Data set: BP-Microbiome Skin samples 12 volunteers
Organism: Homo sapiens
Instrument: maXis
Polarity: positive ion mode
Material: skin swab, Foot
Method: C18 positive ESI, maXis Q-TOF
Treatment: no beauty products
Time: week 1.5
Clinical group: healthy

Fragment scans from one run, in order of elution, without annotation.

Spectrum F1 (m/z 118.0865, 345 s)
102.069 24
118.085 100

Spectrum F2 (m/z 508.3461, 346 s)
125.103 30
219.147 31
227.127 35
228.131 30
277.214 35
289.143 33
399.242 100
400.240 29
416.265 68
505.302 30

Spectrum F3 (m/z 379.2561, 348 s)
169.053 45
173.159 48
189.090 36
267.156 55
269.164 43
325.163 41
336.214 36
341.230 40
362.097 45
379.250 100

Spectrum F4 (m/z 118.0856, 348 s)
80.441 22
118.085 100

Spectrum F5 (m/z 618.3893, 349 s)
133.081 47
189.126 50
206.150 48
245.139 100
309.204 54
337.097 55
338.098 56
394.697 50
413.255 47
551.400 64

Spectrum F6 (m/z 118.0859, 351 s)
99.043 30
118.086 100

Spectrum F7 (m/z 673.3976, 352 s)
133.079 61
273.115 66
277.179 81
279.180 63
307.187 100
315.821 62
358.332 63
367.184 95
447.306 62
648.617 69

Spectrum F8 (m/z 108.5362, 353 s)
77.999 100
87.071 28
90.954 77
98.009 43

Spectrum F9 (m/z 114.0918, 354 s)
91.999 39
114.092 100

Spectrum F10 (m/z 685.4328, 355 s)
199.129 31
262.140 31
307.201 35
405.301 32
427.233 31
481.304 31
665.408 32
668.401 37
683.432 50
685.427 100

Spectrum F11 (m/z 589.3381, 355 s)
98.986 34
127.087 32
241.172 30
249.141 26
313.276 100
373.231 27
387.272 28
389.277 27
442.200 32
544.322 28

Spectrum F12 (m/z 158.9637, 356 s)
90.974 100
117.958 28
120.983 28
